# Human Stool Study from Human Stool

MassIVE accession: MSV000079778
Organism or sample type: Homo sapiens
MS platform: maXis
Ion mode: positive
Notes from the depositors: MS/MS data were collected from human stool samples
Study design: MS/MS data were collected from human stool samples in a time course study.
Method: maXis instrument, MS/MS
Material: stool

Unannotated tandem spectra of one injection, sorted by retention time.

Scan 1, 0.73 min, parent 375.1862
mz        intensity
===================
375.1862  100
261.1412  19
137.0677  18
146.0925  18
373.1748  18
132.0777  17
183.0837  15
184.1358  14
297.1103  14
209.0531  14
147.0789  13
216.1193  13
301.1444  12
141.1076  12

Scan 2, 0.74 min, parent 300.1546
mz        intensity
===================
186.0893  100
221.0592  56
185.0816  49
108.0679  24
223.0548  14
107.0594  11
187.0946  11
204.0319  10
219.0423  8
222.0631  8
300.1560  7
253.1488  5
170.0712  5
184.0730  5

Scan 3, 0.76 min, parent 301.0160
mz        intensity
===================
186.0898  100
221.0588  63
185.0821  52
108.0673  28
223.0559  20
204.0309  17
222.0612  15
169.0626  13
187.0921  13
107.0605  12
219.0431  10
206.0276  7
170.0688  5
159.0818  4

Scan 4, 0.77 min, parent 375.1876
mz        intensity
===================
375.1858  100
168.1033  11
201.1142  10
243.1141  10
163.0460  9
110.0703  9
332.1980  9
199.1813  9
239.1474  8
229.1353  8
285.1219  8
129.1015  8
183.0959  8
168.0749  8

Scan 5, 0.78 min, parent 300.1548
mz        intensity
===================
186.0892  100
185.0818  57
221.0598  53
108.0691  26
204.0321  18
107.0601  16
223.0574  10
169.0627  10
300.1542  9
222.0617  9
187.0936  8
219.0421  7
144.0995  6
168.0509  5

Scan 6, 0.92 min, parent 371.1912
mz        intensity
===================
371.1902  100
110.0702  15
200.1044  13
132.1014  12
134.0574  11
136.0760  10
240.1299  10
182.0844  10
220.1332  10
242.1166  9
146.0923  9
162.0543  9
163.0733  9
194.0933  9

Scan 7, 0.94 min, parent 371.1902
mz        intensity
===================
371.1902  100
147.0752  26
130.0479  17
146.0908  17
148.0765  11
152.0715  11
226.0823  11
224.1021  10
194.0901  10
180.0981  10
212.0969  10
216.1193  10
182.0977  10
199.1127  10

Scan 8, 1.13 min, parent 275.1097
mz        intensity
===================
275.1097  100
231.0746  37
188.0731  21
232.0844  21
136.0789  20
217.1027  20
164.0752  20
246.1172  18
216.0987  18
203.0779  17
201.1684  16
211.1455  16
129.1021  16
156.1021  15

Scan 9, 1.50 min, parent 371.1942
mz        intensity
===================
371.1918  100
262.1044  17
353.1786  16
270.1526  15
252.1001  15
185.0974  14
211.0214  14
309.1500  14
243.0800  14
108.0450  13
220.1120  13
223.1224  13
251.9865  13
136.0708  12

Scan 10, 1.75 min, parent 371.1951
mz        intensity
===================
371.1913  100
311.1717  18
353.1788  16
245.1263  14
148.0551  13
232.0085  13
234.1054  13
285.1568  12
112.0766  11
327.1038  11
169.0958  11
256.0857  11
189.0338  10
226.0747  10

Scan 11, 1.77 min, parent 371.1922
mz        intensity
===================
371.1924  100
130.0511  16
199.1099  12
239.0523  12
240.1476  11
197.0898  11
135.0097  11
197.0997  11
199.1788  11
252.1175  11
260.0005  10
108.0478  10
226.0554  10
194.9804  9

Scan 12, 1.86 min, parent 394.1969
mz        intensity
===================
120.0797  100
219.1475  75
327.1609  26
170.0059  25
136.0772  24
311.1603  24
181.0576  23
247.1325  23
169.0612  22
329.1771  21
325.1435  20
155.0173  20
374.1484  20
288.0847  20

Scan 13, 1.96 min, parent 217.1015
mz        intensity
===================
144.0797  100
143.0728  19
194.9418  12
145.0827  10
186.9328  8
94.0685   7
90.9087   7
143.8481  7
155.0625  6
110.0844  6
133.0836  6
117.0744  6
188.9248  6
168.0678  6

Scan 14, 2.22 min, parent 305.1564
mz        intensity
===================
305.1548  100
171.0754  8
189.0547  8
245.0900  7
226.0126  6
147.0844  6
180.0799  5
236.0010  5
195.0886  5
125.0451  5
188.0719  5
148.0745  5
185.0231  5
203.1127  5

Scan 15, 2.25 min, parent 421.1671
mz        intensity
===================
421.1662  100
357.1991  33
403.1599  33
355.2072  29
129.1029  26
375.2204  26
361.1453  25
353.1928  22
356.0815  19
339.1994  19
248.9691  17
282.1120  17
332.1685  17
347.1435  16

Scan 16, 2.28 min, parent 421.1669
mz        intensity
===================
421.1665  100
120.0783  23
357.2132  19
265.1281  16
375.2186  15
342.0993  14
355.1922  14
260.1350  13
241.1281  13
316.0644  13
399.2198  12
363.1493  12
203.0832  12
324.1603  11

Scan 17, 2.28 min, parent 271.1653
mz        intensity
===================
271.1636  100
136.0756  40
144.1065  22
171.1129  17
182.0994  16
154.0837  15
245.1108  15
108.0829  15
163.0927  15
169.0405  14
150.0889  14
156.1018  14
59.0803   14
126.0920  14

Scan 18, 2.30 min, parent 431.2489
mz        intensity
===================
157.1347  100
185.1288  64
148.0591  58
185.1645  29
247.1275  23
284.1994  22
148.0842  22
186.1300  21
334.0843  21
414.1554  19
241.0634  18
213.1561  17
134.1035  17
156.1046  17

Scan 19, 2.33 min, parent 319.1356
mz        intensity
===================
319.1357  100
261.1295  43
159.1126  27
262.1314  7
146.0558  7
223.0735  7
176.0401  6
160.1167  6
159.0888  6
145.0712  6
187.1009  6
261.1804  6
203.0912  5
114.0895  5

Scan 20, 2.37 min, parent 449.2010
mz        intensity
===================
449.1967  100
120.0632  15
136.0741  13
213.0761  11
175.0867  11
217.0845  11
206.0694  11
255.1481  10
245.0983  10
155.0663  10
191.0450  10
396.1158  9
196.1072  9
141.0791  9

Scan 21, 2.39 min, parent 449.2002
mz        intensity
===================
449.1988  100
213.0729  26
189.0857  15
120.0829  15
187.1078  14
184.0710  14
364.1956  14
155.0706  12
201.1218  12
245.0938  12
250.0839  11
269.1470  11
128.0674  11
433.2870  11

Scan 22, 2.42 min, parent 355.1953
mz        intensity
===================
355.1955  100
353.1649  32
197.1268  27
152.0721  22
231.1465  21
148.1108  20
268.0883  20
336.7966  20
175.1278  16
237.1250  15
133.0628  15
174.0553  15
205.0238  15
272.1687  15

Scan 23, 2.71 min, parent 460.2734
mz        intensity
===================
159.1108  100
187.1083  55
187.1421  32
112.0864  29
229.0838  27
230.1479  27
157.1331  26
458.2726  26
166.0482  26
194.0810  25
136.0726  25
414.1432  23
171.1093  23
298.1275  23

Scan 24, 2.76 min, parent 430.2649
mz        intensity
===================
143.1185  100
171.1118  90
228.1351  46
171.1432  32
120.0816  26
234.0794  24
142.1205  23
147.0759  23
129.1044  22
185.1294  22
270.1802  20
144.1231  20
138.0921  20
201.1218  19

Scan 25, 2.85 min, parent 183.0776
mz        intensity
===================
145.0159  100
139.0511  99
163.0273  80
100.9915  69
97.9698   51
126.0427  37
161.0643  37
171.0313  34
119.0029  20
181.0382  19
113.0357  18
141.9637  18
161.0139  18
113.9615  16

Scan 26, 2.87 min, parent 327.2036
mz        intensity
===================
133.0848  100
211.0701  57
177.1101  55
233.0905  51
279.0966  50
189.1006  43
207.1105  36
181.0600  36
163.0862  32
161.0731  31
207.0749  31
165.0633  30
265.1159  29
176.0916  25

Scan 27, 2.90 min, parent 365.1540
mz        intensity
===================
363.1624  100
305.1553  44
306.1607  10
182.0771  6
187.0836  5
263.1391  4
205.0579  4
301.0714  4
176.0324  3
347.1706  3
145.0258  3
224.0858  3
234.0659  3
214.0815  3

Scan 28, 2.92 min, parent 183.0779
mz        intensity
===================
145.0160  100
163.0266  39
100.9912  37
97.9683   36
98.9755   34
139.0513  17
148.0558  15
161.0643  15
119.0024  14
161.0110  14
100.9291  14
128.0459  13
124.9916  13
183.0796  11

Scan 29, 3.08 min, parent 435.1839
mz        intensity
===================
435.1810  100
168.0672  34
173.1268  34
136.0769  29
200.0761  29
129.0988  28
283.1787  28
155.0800  28
270.1144  26
361.1442  24
287.1114  22
174.0906  21
230.1261  21
333.1467  21

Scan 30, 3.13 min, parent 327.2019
mz        intensity
===================
225.1200  100
325.1763  100
123.0757  44
101.0591  43
325.2158  38
163.0822  37
164.1077  35
159.0797  30
151.0882  29
190.0904  28
130.0870  28
207.1059  28
280.0595  28
177.0645  27

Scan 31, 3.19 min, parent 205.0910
mz        intensity
===================
145.0163  100
163.0276  61
189.0426  57
161.0649  46
139.0509  39
100.9907  36
183.0779  25
126.0435  18
142.9996  13
205.0898  11
181.0374  11
104.0300  8
118.9984  8
98.9745   8

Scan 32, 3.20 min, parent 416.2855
mz        intensity
===================
193.0643  100
177.1094  77
133.0863  71
195.0601  47
395.1857  45
175.0563  43
219.0809  40
371.2245  37
119.0288  33
131.0267  31
263.1095  28
327.2027  27
283.1764  19
396.1874  18

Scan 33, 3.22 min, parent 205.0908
mz        intensity
===================
145.0170  100
189.0440  66
161.0637  60
139.0502  50
100.9906  50
163.0273  48
183.0774  28
126.0441  19
143.0008  15
113.0362  14
124.9907  12
161.0110  12
146.0218  12
205.0920  12

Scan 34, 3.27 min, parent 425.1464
mz        intensity
===================
423.1555  100
293.0676  39
425.1476  38
233.0702  30
337.0975  28
249.0412  22
205.0146  22
251.0814  20
277.0934  19
207.0545  19
321.1205  18
365.1502  17
189.0413  17
145.0167  17

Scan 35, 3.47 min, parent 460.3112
mz        intensity
===================
133.0867  100
177.1103  64
195.0614  50
415.2538  50
193.0652  45
175.0525  38
440.2144  24
460.3092  24
221.1409  23
263.1042  18
439.2164  17
205.0961  16
265.1595  15
149.0361  12

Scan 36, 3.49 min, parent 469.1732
mz        intensity
===================
469.1720  100
467.1793  85
249.0413  57
425.1449  47
381.1189  46
205.0155  41
337.0945  40
233.0680  24
293.0684  21
292.0589  17
248.0357  15
207.0536  14
291.1113  13
277.0935  12

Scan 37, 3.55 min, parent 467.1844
mz        intensity
===================
465.1944  100
407.1878  46
467.1853  23
435.2214  11
408.1918  10
349.1830  9
436.2227  4
233.0685  4
350.1869  3
409.1873  2
465.2776  2
251.0828  2
189.0415  2
229.1509  2

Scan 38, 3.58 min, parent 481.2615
mz        intensity
===================
481.2626  100
423.1522  21
187.1049  13
251.0797  9
379.1606  9
277.0913  8
203.0624  7
110.0748  6
424.1435  6
242.0838  6
479.1810  6
437.1711  6
168.0558  6
233.0671  6

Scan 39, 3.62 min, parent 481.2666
mz        intensity
===================
481.2684  100
249.1176  6
249.6186  2
227.1044  1

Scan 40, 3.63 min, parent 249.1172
mz        intensity
===================
145.0173  100
233.0703  96
189.0432  77
207.0546  66
163.0267  58
161.0640  57
100.9913  39
249.1166  37
205.0909  36
183.0781  36
227.1038  34
139.0509  26
181.0381  22
152.0583  14

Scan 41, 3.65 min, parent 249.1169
mz        intensity
===================
145.0173  100
233.0699  92
189.0440  86
161.0642  72
207.0526  53
163.0277  49
139.0514  48
227.1041  45
100.9912  44
183.0784  37
249.1166  33
205.0901  28
181.0376  23
174.0699  13

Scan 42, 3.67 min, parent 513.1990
mz        intensity
===================
513.1986  100
469.1736  36
381.1215  34
425.1500  32
337.0917  24
293.0654  23
249.0413  21
470.1767  18
248.0334  17
424.1373  17
336.0872  16
205.0160  15
249.1158  10
292.0618  10

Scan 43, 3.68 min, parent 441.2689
mz        intensity
===================
439.2418  100
249.1180  54
438.2392  35
136.0767  20
129.0670  20
422.1483  17
232.0845  17
262.1137  17
379.1203  17
356.1297  17
281.1284  17
210.0711  16
325.1242  15
263.0929  15

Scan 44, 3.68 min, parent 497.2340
mz        intensity
===================
495.2418  100
497.2358  66
437.2359  19
438.2365  5
271.1347  2

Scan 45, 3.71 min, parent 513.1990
mz        intensity
===================
511.2071  100
513.2039  35
233.0692  16
207.0539  14
251.0795  14
277.0956  12
469.1693  12
453.1991  11
337.0936  10
409.1739  9
189.0455  9
381.1219  9
205.0143  9
425.1465  8

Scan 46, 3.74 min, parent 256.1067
mz        intensity
===================
205.0162  100
161.0639  99
138.0311  72
251.0781  68
189.0433  65
145.0172  63
139.0527  54
160.9859  52
163.0268  44
146.0402  41
179.0026  39
147.0380  37
233.0674  37
126.0449  36

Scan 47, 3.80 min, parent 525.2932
mz        intensity
===================
525.2961  100
271.1312  10
249.1167  1
272.1329  1

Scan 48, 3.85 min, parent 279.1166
mz        intensity
===================
138.0323  100
205.0154  79
179.0002  47
147.0375  46
249.0420  44
160.9885  40
116.9635  27
160.0463  23
231.0307  16
158.9748  11
206.0181  11
182.0585  11
132.9583  10
203.0012  10

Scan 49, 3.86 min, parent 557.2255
mz        intensity
===================
557.2256  100
555.2332  93
513.2003  31
425.1469  22
469.1740  20
337.0950  15
249.0420  14
205.0156  13
277.0981  13
470.1761  12
381.1157  11
293.0671  10
380.1173  10
468.1649  10

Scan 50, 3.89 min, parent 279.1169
mz        intensity
===================
178.9991  100
205.0143  99
145.0160  81
138.0315  81
189.0428  65
160.9883  61
147.0389  58
249.0423  53
160.0453  50
207.0537  50
139.0512  48
205.0882  45
181.0622  41
163.0282  39

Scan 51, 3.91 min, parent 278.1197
mz        intensity
===================
138.0316  100
205.0160  77
161.0627  69
207.0544  63
160.9881  61
146.0403  55
145.0177  54
189.0414  54
249.0439  49
147.0364  44
163.0272  41
149.0252  40
181.0613  39
115.0051  36

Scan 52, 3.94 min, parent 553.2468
mz        intensity
===================
553.2471  100
495.2423  30
496.2430  9
301.1296  7
437.2318  5
425.1431  5
293.1400  4
182.0597  4
469.1709  3
147.0365  3
513.2026  3
302.1349  3
133.0858  3
135.0895  3

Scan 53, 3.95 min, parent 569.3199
mz        intensity
===================
569.3228  100
293.1443  9
294.1465  1
271.1302  1

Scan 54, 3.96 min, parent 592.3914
mz        intensity
===================
133.0855  100
177.1118  90
592.3901  61
547.3335  34
195.0600  31
571.2879  30
175.0541  19
221.1380  17
193.0641  16
265.1625  14
548.3354  13
353.2172  11
134.0887  10
371.2245  9

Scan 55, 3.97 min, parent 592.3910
mz        intensity
===================
133.0855  100
177.1111  76
592.3884  58
547.3312  38
571.2950  27
195.0618  25
193.0642  23
134.0904  19
548.3389  18
265.1663  14
221.1369  14
178.1146  12
175.0981  12
219.0795  11

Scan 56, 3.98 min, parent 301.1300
mz        intensity
===================
138.0324  100
205.0159  87
147.0383  69
249.0418  52
179.0001  38
160.9894  38
293.0690  38
160.0453  37
182.0589  26
116.9635  24
231.0323  14
250.0442  12
203.0002  10
242.0586  10

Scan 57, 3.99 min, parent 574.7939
mz        intensity
===================
572.3239  100
571.3210  80
301.1302  49
204.0715  40
182.0582  40
160.0457  40
469.1720  27
147.0379  24
513.2016  23
138.0327  19
425.1454  16
226.0866  11
514.2024  7
248.1010  7

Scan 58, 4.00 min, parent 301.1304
mz        intensity
===================
138.0326  100
205.0161  77
147.0384  58
249.0422  48
179.0000  38
160.9896  32
160.0458  28
293.0683  23
182.0592  19
116.9639  19
231.0323  13
158.9744  12
132.9578  12
176.9859  11

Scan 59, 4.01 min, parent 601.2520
mz        intensity
===================
601.2516  100
599.2612  85
557.2260  24
381.1174  15
558.2268  14
512.1917  13
424.1432  11
425.1477  10
249.0430  10
469.1714  10
293.1452  10
337.0951  10
233.0681  9
513.1979  8

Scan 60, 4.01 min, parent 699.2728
mz        intensity
===================
585.2795  100
586.2823  31
699.2698  13
541.2549  12
277.0951  9
233.0694  9
347.1349  8
321.1202  8
587.2856  7
365.1505  5
303.1092  4
251.0820  4
601.2552  4
391.1617  3

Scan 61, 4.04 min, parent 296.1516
mz        intensity
===================
145.0166  100
294.1469  51
151.0356  47
233.0703  44
171.0792  41
220.1270  39
238.0826  37
169.0027  36
234.0718  35
149.0408  35
163.0269  31
149.0572  31
251.0844  30
208.0620  29

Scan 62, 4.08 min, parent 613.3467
mz        intensity
===================
613.3483  100
315.1567  3
315.6582  1
316.1606  1

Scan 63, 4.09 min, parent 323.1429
mz        intensity
===================
138.0322  100
205.0154  71
147.0370  68
160.0453  48
249.0409  41
178.9994  37
160.9893  29
182.0583  28
293.0682  27
116.9639  23
231.0307  17
204.0699  9
203.0035  9
158.9730  9

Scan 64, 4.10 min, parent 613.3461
mz        intensity
===================
613.3485  100
315.1570  6
315.6579  2
316.1591  1

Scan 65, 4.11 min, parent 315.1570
mz        intensity
===================
315.1567  100
233.0696  97
189.0431  69
277.0958  58
145.0167  52
293.1426  50
207.0533  48
251.0807  48
163.0274  41
161.0641  34
196.0842  32
174.0719  22
271.1302  20
183.0772  20

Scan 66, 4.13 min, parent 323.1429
mz        intensity
===================
138.0322  100
205.0153  73
147.0383  62
249.0418  46
160.0446  44
160.9882  35
178.9991  33
182.0574  30
293.0681  28
279.0767  23
116.9640  21
158.9750  14
231.0324  11
204.0711  10

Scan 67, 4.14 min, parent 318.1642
mz        intensity
===================
233.0687  100
189.0422  71
315.6581  68
251.0771  40
316.1590  39
207.0544  38
145.0166  35
234.0741  34
277.0924  34
163.0259  29
252.0823  24
161.0630  23
111.0429  23
100.9904  22

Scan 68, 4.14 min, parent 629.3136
mz        intensity
===================
629.3154  100
627.3194  78
627.4047  5
569.3134  4
129.1022  2

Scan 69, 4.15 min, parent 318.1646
mz        intensity
===================
233.0682  100
207.0540  61
145.0161  56
189.0439  55
315.6611  53
163.0277  47
234.0733  40
251.0809  37
316.1590  34
181.0402  33
277.0944  33
161.0642  30
167.0174  28
294.1436  28

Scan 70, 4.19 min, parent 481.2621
mz        intensity
===================
481.2616  100
479.2454  16
166.0908  2
460.2991  2
213.1172  2
295.1418  2
479.1795  2
478.9347  2
317.1594  2
164.0998  2
120.0797  1
339.0972  1
157.0699  1
163.0382  1

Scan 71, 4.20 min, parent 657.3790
mz        intensity
===================
657.3812  100
337.1725  1

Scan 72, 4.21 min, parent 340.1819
mz        intensity
===================
337.6749  100
233.0723  54
338.1764  41
189.0453  41
277.0981  37
251.0826  36
163.0292  33
207.0560  32
145.0191  31
315.6599  31
168.9987  25
278.1042  24
205.0945  16
174.0734  15

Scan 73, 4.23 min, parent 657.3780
mz        intensity
===================
657.3798  100
337.1726  2
337.6736  1

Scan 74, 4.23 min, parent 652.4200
mz        intensity
===================
133.0871  100
177.1139  52
337.1724  20
635.3916  17
221.1402  17
652.4162  11
175.0978  9
265.1662  8
134.0902  7
337.6745  7
636.3962  6
178.1163  6
131.0714  4
309.1922  4

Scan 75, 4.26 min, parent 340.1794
mz        intensity
===================
337.6731  100
233.0714  52
251.0818  44
189.0445  37
277.0963  35
145.0176  34
315.6603  34
207.0531  33
338.1725  32
174.0740  31
161.0627  30
133.0848  26
234.0739  25
193.0640  21

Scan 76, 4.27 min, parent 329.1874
mz        intensity
===================
133.0854  100
177.1126  59
144.0759  24
166.0816  19
102.0644  18
303.1435  16
263.1051  14
191.0733  13
165.0733  13
228.0542  13
131.0681  12
243.0628  12
221.1398  12
146.0463  11

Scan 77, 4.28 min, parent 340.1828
mz        intensity
===================
337.6762  100
189.0464  73
340.1811  48
145.0195  44
234.0770  44
338.1748  39
251.0817  38
233.0719  38
277.1022  36
315.6667  33
163.0294  32
338.6788  30
174.0741  29
161.0663  27

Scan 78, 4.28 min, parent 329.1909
mz        intensity
===================
133.0869  100
177.1145  81
173.0767  38
134.0897  36
144.0756  30
164.0750  29
269.0790  26
135.0993  24
221.1424  24
131.0520  23
131.0730  22
120.0781  20
166.0880  19
178.1158  19

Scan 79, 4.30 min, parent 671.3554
mz        intensity
===================
671.3555  100
613.3497  5
614.3549  1
347.1662  1
103.0406  1
615.3543  1
164.0741  1
149.0629  1

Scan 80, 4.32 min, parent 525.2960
mz        intensity
===================
525.2947  100
523.2802  53
359.1872  4
360.1834  3
359.6957  3
360.1886  2
463.2556  2
193.0664  2
404.1863  2
155.0948  2
263.1442  2
136.0795  2
133.0901  2
180.1048  2

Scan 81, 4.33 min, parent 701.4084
mz        intensity
===================
701.4101  100
359.1881  1
133.0873  1

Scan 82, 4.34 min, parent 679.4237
mz        intensity
===================
133.0882  100
177.1144  64
221.1400  11
175.0979  8
134.0903  7
178.1184  6
131.0724  6
343.1711  6
679.4229  4
265.1672  4
309.1934  3
222.1449  3
353.2217  3
219.1251  2

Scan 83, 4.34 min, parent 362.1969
mz        intensity
===================
362.1965  100
359.6897  54
360.1923  31
233.0730  23
251.0828  23
277.0996  18
337.6752  16
145.0190  16
207.0565  15
133.0875  13
189.0455  13
338.1779  11
177.1141  10
359.1844  9

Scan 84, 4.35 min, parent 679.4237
mz        intensity
===================
133.0879  100
177.1144  58
343.1700  12
221.1425  12
134.0918  11
175.0991  9
131.0721  8
178.1181  6
265.1690  5
117.0933  4
344.1723  3
219.1257  3
159.1039  3
679.4198  3

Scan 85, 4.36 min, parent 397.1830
mz        intensity
===================
351.1780  100
190.0900  81
352.1801  18
118.0674  15
164.0734  14
191.0923  9
397.1828  6
144.0829  5
117.0718  5
131.0746  4
146.0985  4
130.0670  4
162.0933  3
353.1819  3

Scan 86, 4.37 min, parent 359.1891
mz        intensity
===================
359.1880  100
233.0738  53
337.1742  29
277.1001  27
207.0571  25
251.0834  22
189.0453  22
145.0186  21
196.0900  19
218.1019  15
321.1262  14
174.0744  13
183.0790  13
315.1604  13

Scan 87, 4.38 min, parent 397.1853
mz        intensity
===================
351.1781  100
190.0902  92
118.0675  22
352.1797  21
164.0732  20
191.0927  11
144.0829  8
117.0716  7
131.0746  6
397.1824  5
146.0984  5
130.0667  5
162.0939  4
353.1820  3

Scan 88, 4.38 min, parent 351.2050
mz        intensity
===================
133.0878  100
177.1160  81
196.0987  58
144.0792  33
221.1432  20
131.0602  16
136.0752  16
287.1555  15
193.0688  14
131.0765  13
173.0795  12
217.1001  12
243.1239  12
168.0589  12

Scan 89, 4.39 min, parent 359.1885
mz        intensity
===================
359.1875  100
233.0728  37
251.0839  30
337.1736  28
277.1001  28
189.0456  23
145.0184  23
207.0576  22
218.1027  20
161.0661  17
196.0875  15
174.0737  15
133.0876  14
163.0294  13

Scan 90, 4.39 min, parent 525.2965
mz        intensity
===================
525.2961  100
523.2790  11
359.1987  3
120.0862  3
258.1099  3
239.1116  3
173.0954  2
220.1139  2
359.6946  2
189.0971  2
136.0765  2
305.1868  2
187.1196  2
221.0803  2

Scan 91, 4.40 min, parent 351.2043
mz        intensity
===================
196.0997  100
133.0876  99
177.1150  41
102.0678  30
136.0778  27
180.1076  26
168.0605  22
135.1053  21
225.1036  20
287.1463  19
120.0824  18
309.1197  18
221.1373  18
243.1197  18
